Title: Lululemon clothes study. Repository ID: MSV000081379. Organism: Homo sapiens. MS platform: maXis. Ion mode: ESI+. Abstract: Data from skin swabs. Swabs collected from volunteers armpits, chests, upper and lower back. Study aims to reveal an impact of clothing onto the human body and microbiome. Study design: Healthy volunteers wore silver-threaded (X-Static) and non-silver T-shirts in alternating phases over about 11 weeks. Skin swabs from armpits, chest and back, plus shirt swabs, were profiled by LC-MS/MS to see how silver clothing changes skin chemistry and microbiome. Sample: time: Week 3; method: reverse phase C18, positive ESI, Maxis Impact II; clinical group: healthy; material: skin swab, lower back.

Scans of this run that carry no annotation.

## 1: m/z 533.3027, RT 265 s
m/z|abundance
140.118|3333
147.118|3428
209.104|3904
217.121|3333
242.163|3523
331.153|4094
379.204|3904
401.219|4761
419.234|4951
470.307|3904
481.301|3904
517.312|4951
531.284|3428
533.308|10000

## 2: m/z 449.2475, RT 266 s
m/z|abundance
95.047|2556
165.087|2932
179.073|2632
240.048|3232
248.134|2856
249.153|2856
299.126|3083
333.207|2708
341.146|3008
384.152|3008
413.248|3533
420.247|2556
447.226|4661
449.250|10000

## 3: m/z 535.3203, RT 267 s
m/z|abundance
171.121|1776
175.077|1776
209.152|1827
233.083|2030
273.097|2030
293.210|1929
317.148|1776
323.150|2437
375.222|1929
401.218|1827
414.214|1776
461.259|1776
533.307|10000
535.324|7969

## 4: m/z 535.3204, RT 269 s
m/z|abundance
95.109|2632
159.063|2781
184.078|3157
249.069|2932
289.172|2708
295.140|3308
309.158|2781
326.209|3232
362.081|2708
417.254|2856
477.283|3232
532.984|2708
533.309|6841
535.322|10000

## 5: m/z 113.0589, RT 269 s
m/z|abundance
113.064|6577
113.097|10000

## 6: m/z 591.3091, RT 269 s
m/z|abundance
175.100|5698
189.112|5317
245.141|6328
265.085|5190
297.094|5571
348.155|5444
351.207|6582
447.223|6201
553.349|6201
553.410|5317
555.350|5444
573.321|5444
589.299|5947
591.309|10000

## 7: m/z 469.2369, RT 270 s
m/z|abundance
93.070|2617
163.100|2281
181.126|3557
193.122|2551
225.108|2483
241.058|2281
265.099|2416
267.144|2483
344.183|2483
348.668|4497
399.243|2954
467.224|3154
467.281|4563
469.241|10000

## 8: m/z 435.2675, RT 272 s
m/z|abundance
101.061|888
111.082|1075
113.060|1238
157.080|795
207.098|748
265.107|1028
269.205|864
290.214|911
295.080|911
313.157|864
417.268|818
417.297|771
433.254|2290
435.271|10000

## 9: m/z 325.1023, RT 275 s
m/z|abundance
113.060|3193
153.092|1727
185.060|1727
187.095|1675
194.064|1990
194.147|1885
204.996|2512
209.117|2566
273.036|1885
275.079|2776
277.177|1675
289.179|1990
314.109|2722
325.104|10000

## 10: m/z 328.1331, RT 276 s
m/z|abundance
86.099|760
95.089|876
113.060|10000
143.078|853
185.061|876
194.069|2766
195.061|853
201.117|1037
207.053|1037
229.998|991
240.226|806
269.136|853
275.075|1636
311.202|806

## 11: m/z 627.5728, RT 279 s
m/z|abundance
95.085|2087
139.078|1868
153.088|2307
177.046|2087
191.109|3132
194.050|1923
227.122|1923
240.231|10000
241.233|2087
288.314|2472
312.135|1868
343.296|8901
439.182|2032
624.397|2087

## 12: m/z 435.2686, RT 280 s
m/z|abundance
93.068|895
125.096|1658
185.136|1473
199.101|869
217.142|974
221.137|895
227.127|2815
228.138|1605
253.138|1184
329.152|947
415.219|1158
415.247|869
433.258|2737
435.274|10000

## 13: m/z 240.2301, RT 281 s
m/z|abundance
99.043|3623
99.078|4492
105.031|4204
107.092|4348
113.061|3914
119.085|5654
163.074|3767
163.102|4492
164.078|3767
165.135|3188
166.035|3623
221.115|4492
221.160|4058
240.228|10000

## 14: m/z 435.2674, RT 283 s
m/z|abundance
93.070|3667
121.065|1945
147.117|1833
150.104|1777
188.164|2278
213.166|2111
227.122|2778
289.099|2111
317.159|1888
399.224|2722
424.668|2389
432.704|2333
433.253|3000
435.268|10000

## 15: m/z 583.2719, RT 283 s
m/z|abundance
171.103|3027
219.131|3394
240.103|3394
267.153|3120
268.160|3027
293.173|3579
337.097|3027
357.111|3027
497.335|3120
531.298|3669
567.317|3210
580.349|5781
581.356|6421
583.276|10000

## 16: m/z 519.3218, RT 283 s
m/z|abundance
95.088|2046
97.099|1932
101.059|1989
118.092|1932
129.056|1875
161.132|1932
167.071|1989
213.114|2216
247.172|2556
374.679|1818
500.271|1989
517.283|3181
517.314|2329
519.329|10000

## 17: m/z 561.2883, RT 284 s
m/z|abundance
93.074|4299
95.086|4217
167.068|3637
227.127|10000
265.107|3886
355.169|6284
373.183|6531
397.223|8677
415.229|4879
447.259|3886
525.262|4217
525.343|5372
543.283|8019
559.331|4464

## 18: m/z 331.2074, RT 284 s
m/z|abundance
105.029|3333
109.059|3000
113.061|5332
125.093|2749
136.107|2749
149.057|3501
171.098|2917
189.111|10000
294.216|3167
297.208|3000
312.206|2834
313.207|4583
314.209|3167
322.727|3083

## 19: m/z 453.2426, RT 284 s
m/z|abundance
93.072|2693
125.098|4539
173.112|2922
179.100|2922
235.135|2847
239.143|2615
245.079|4307
265.143|2615
279.159|3000
328.234|2693
354.194|2693
437.244|3308
451.262|8770
453.247|10000

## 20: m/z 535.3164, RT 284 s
m/z|abundance
99.047|1860
107.084|2698
184.077|3953
197.114|1768
221.119|1721
227.129|1675
262.119|1675
307.181|1628
419.256|2186
477.286|1768
487.292|1907
523.788|2000
533.307|3303
535.321|10000

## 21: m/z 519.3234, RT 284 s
m/z|abundance
108.053|1774
135.121|1724
227.105|2069
287.176|1871
419.191|1823
419.236|1823
433.247|1724
439.203|1774
455.240|1724
501.314|1921
502.327|2365
517.321|1823
517.334|2365
519.324|10000

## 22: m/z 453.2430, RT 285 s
m/z|abundance
111.084|2976
141.098|2727
185.107|4050
195.136|2810
221.077|2727
236.069|3223
237.169|3306
261.185|3057
275.115|2893
354.190|2893
405.747|2810
451.264|10000
451.303|3555
453.245|6694

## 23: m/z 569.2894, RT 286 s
m/z|abundance
100.049|1100
149.097|1262
181.102|1327
183.099|1100
295.134|1133
305.207|1456
409.218|2717
425.247|1230
553.354|1262
566.327|1230
567.305|2427
567.323|2654
567.365|1554
569.293|10000

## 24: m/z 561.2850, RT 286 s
m/z|abundance
117.086|4429
124.121|4303
189.119|4558
223.137|4429
227.124|10000
285.195|4558
293.136|5061
322.160|4935
335.240|5061
341.186|5697
351.220|4935
401.224|4429
519.190|4558
541.362|5697

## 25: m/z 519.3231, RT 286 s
m/z|abundance
95.050|1823
115.088|1823
176.151|1915
183.107|1636
207.133|1589
213.154|1589
269.146|2103
316.117|1636
319.145|1682
354.175|1915
385.177|1869
459.233|1682
517.274|1963
519.327|10000

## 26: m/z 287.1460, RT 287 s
m/z|abundance
81.078|1165
97.103|1241
107.088|1090
113.060|10000
155.100|1354
172.060|1241
195.136|1390
231.053|1053
240.235|2406
241.200|1165
241.235|1954
267.199|1015
268.200|977
285.288|3384

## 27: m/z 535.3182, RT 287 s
m/z|abundance
104.109|1417
121.104|1456
123.045|1417
131.086|1536
179.140|1417
184.074|3701
191.068|1851
350.150|1417
393.226|1693
419.241|1497
518.317|1456
532.291|1890
533.308|3188
535.323|10000

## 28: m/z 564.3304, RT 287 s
m/z|abundance
123.058|5365
143.107|5798
177.078|5365
229.162|5075
245.113|5218
277.108|6525
319.191|5942
323.177|10000
357.214|6669
363.219|5942
385.304|5218
547.316|5652
561.299|7249
562.349|6525

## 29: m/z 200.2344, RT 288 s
m/z|abundance
123.093|1011
135.084|1083
136.109|830
137.094|1335
149.071|1372
155.103|1191
163.146|830
165.092|1227
173.094|939
173.120|1733
181.126|1155
183.061|1119
183.144|867
200.237|10000

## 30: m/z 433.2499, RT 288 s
m/z|abundance
113.055|4708
217.080|7648
232.123|5148
232.214|5000
246.143|4708
268.134|4708
273.169|5148
284.173|6326
285.060|5297
291.158|10000
347.216|5297
380.262|5441
399.302|5000
413.236|6030

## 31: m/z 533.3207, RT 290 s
m/z|abundance
111.081|2620
125.098|2524
171.102|3762
189.110|10000
227.127|2476
245.138|4429
271.191|2761
345.227|2856
373.222|7905
374.224|2666
387.241|4285
497.315|3286
515.323|6475
516.321|3618

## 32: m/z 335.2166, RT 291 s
m/z|abundance
95.086|1606
111.115|1132
127.113|1533
150.072|1168
166.137|1132
179.105|1095
189.159|1132
228.216|1241
247.065|1533
281.152|1277
281.186|1204
313.146|1132
320.155|1132
335.220|10000

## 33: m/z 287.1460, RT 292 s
m/z|abundance
101.021|1078
113.058|10000
114.062|1886
147.047|988
151.147|988
187.133|988
235.181|1018
237.024|1018
240.174|988
240.240|1317
241.237|1018
253.185|988
268.186|958
273.038|1227

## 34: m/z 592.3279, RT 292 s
m/z|abundance
125.094|6579
171.101|4563
175.072|6138
227.126|10000
245.134|8333
383.203|3947
387.200|8509
388.206|4035
397.217|5613
415.231|4912
437.252|3862
557.286|3773
589.520|3862
592.325|7893

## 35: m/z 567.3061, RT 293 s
m/z|abundance
111.086|3235
125.098|3088
169.100|3530
209.077|3896
220.101|2646
224.194|2646
267.140|2869
317.173|3970
423.027|2869
451.110|3896
547.351|3308
565.294|3970
565.351|6177
567.305|10000

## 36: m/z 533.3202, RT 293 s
m/z|abundance
143.104|6884
184.073|9509
209.132|5737
214.089|6392
245.135|9181
271.162|5737
281.210|6556
285.157|5901
326.202|7212
335.176|6720
375.210|5737
471.334|10000
500.324|5901
531.287|7048

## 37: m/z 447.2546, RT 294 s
m/z|abundance
125.096|3152
148.090|1823
171.100|2266
189.110|2905
213.114|1871
217.021|1921
227.127|8721
228.132|2266
245.138|7588
259.152|7930
260.156|1921
429.249|10000
430.253|3892
445.284|2168

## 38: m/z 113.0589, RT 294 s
m/z|abundance
113.060|10000
113.103|905

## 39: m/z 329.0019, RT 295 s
m/z|abundance
94.073|1628
98.985|10000
112.075|1356
121.106|1473
125.092|1666
138.119|1550
149.065|1783
171.095|1434
174.992|5234
176.992|4302
251.001|2791
252.997|3372
253.077|1666
293.216|1976

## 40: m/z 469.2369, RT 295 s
m/z|abundance
93.072|1746
94.075|2063
161.097|1904
179.018|1958
214.272|1904
229.144|1904
260.172|2010
293.102|1852
334.211|1904
377.251|1799
430.268|1958
453.298|2275
467.262|5342
469.238|10000

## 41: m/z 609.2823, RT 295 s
m/z|abundance
93.072|2468
189.128|2216
209.077|2279
211.089|2786
251.129|2341
253.106|2405
279.147|2341
305.163|2216
305.191|2216
315.155|2279
372.708|2279
389.235|2279
409.249|2468
609.287|10000

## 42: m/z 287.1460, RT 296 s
m/z|abundance
81.069|1140
113.060|10000
114.063|3530
166.878|1250
175.109|992
183.080|956
227.174|956
232.059|1140
240.232|1875
244.113|883
251.205|1471
268.089|919
271.228|1140
279.153|919

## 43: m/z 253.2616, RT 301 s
m/z|abundance
95.084|2683
105.072|2277
111.075|2847
137.091|1788
149.131|1870
151.108|2764
163.077|2357
207.170|2114
222.191|2764
224.089|2764
225.071|1464
227.128|1951
235.170|1870
253.262|10000

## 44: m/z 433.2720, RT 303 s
m/z|abundance
195.100|3529
207.147|4608
217.141|10000
228.096|3626
232.089|3432
235.124|3529
236.099|4119
273.164|7745
274.170|4216
344.685|3921
415.234|4903
417.270|3626
426.697|4119
431.239|4705

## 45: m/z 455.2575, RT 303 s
m/z|abundance
166.957|2117
177.096|2335
180.994|2117
191.104|2482
239.123|2190
245.152|2554
267.158|2482
273.179|2263
295.144|2117
305.117|2408
338.187|3066
392.135|2190
453.249|6060
455.262|10000

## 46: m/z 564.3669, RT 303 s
m/z|abundance
134.109|3610
153.055|3425
197.130|4445
207.138|4445
217.141|5925
245.127|5000
370.224|3887
387.239|5925
529.338|10000
530.356|3610
552.745|3425
562.257|5370
562.348|3887
564.361|6850

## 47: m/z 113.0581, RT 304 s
m/z|abundance
113.060|10000

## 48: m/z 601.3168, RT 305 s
m/z|abundance
171.101|2047
189.113|1637
227.129|9473
235.164|1199
397.223|2983
398.222|1578
413.218|6313
414.223|1608
415.228|2690
547.276|1228
583.313|10000
584.312|3508
584.375|1404
585.313|2720

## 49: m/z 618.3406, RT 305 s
m/z|abundance
169.090|1842
171.100|2764
189.114|2018
227.130|8643
361.138|2236
397.226|3552
413.220|5352
416.227|1930
490.242|1886
583.312|10000
584.313|2150
603.346|1930
616.360|2192
618.348|8813

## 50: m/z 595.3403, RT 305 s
m/z|abundance
139.074|1979
161.136|1719
193.123|1719
242.120|1719
309.163|2291
391.249|1927
465.142|1771
475.256|2188
581.367|2551
592.317|1771
593.279|1771
593.330|5259
593.405|2031
595.338|10000

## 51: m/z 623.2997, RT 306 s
m/z|abundance
114.065|1078
211.092|1021
229.136|962
251.167|1050
315.094|933
413.222|1254
437.209|1283
438.227|1575
445.304|1137
465.219|1108
539.994|1137
621.354|1078
621.395|2012
623.305|10000

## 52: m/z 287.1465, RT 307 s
m/z|abundance
111.121|1353
113.060|10000
113.096|1516
139.111|1353
173.036|1476
173.130|1434
197.147|1229
203.184|1271
241.230|1516
245.144|1434
268.192|1311
269.113|1311
270.136|1229
284.173|1476

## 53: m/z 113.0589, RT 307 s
m/z|abundance
113.059|10000

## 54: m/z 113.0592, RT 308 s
m/z|abundance
89.964|566
113.059|10000

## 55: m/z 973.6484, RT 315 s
m/z|abundance
261.192|2551
268.262|10000
313.334|2345
343.198|2275
368.090|2345
371.326|7310
372.296|2137
372.332|3862
553.313|2207
629.358|2207
688.400|2345
769.322|2207
822.081|2896
968.576|3586

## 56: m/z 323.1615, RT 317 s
m/z|abundance
133.065|5278
137.133|2800
151.054|3279
155.144|2561
185.095|2561
197.105|3040
233.192|4160
237.125|2800
259.171|3279
267.043|2720
309.128|2639
320.152|2561
321.198|4080
323.165|10000

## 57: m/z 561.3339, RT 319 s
m/z|abundance
143.133|3999
157.130|4824
247.097|4587
312.227|5059
363.215|6118
392.203|4236
403.256|4587
440.716|4587
447.260|4941
471.270|4236
511.298|4236
525.343|4941
559.325|5410
561.338|10000

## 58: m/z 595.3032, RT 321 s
m/z|abundance
159.084|2876
251.155|2354
276.137|2288
298.097|2222
310.145|2354
323.148|2288
338.206|2354
365.131|2157
407.213|3203
576.285|3464
593.302|2484
593.337|6929
593.367|4314
595.308|10000

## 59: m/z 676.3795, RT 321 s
m/z|abundance
171.111|4443
191.111|3999
228.136|5000
241.163|4556
257.155|7109
308.219|3999
337.103|5112
365.129|7222
469.238|10000
658.469|4111
659.348|3999
673.355|5776
674.372|4443
674.409|4778

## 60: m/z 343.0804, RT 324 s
m/z|abundance
105.034|7109
106.035|2312
149.058|10000
150.064|2891
155.105|2023
159.121|1965
197.007|1965
212.983|4739
228.987|1908
239.004|4336
240.230|4856
283.025|9478
285.028|2832
325.195|3411
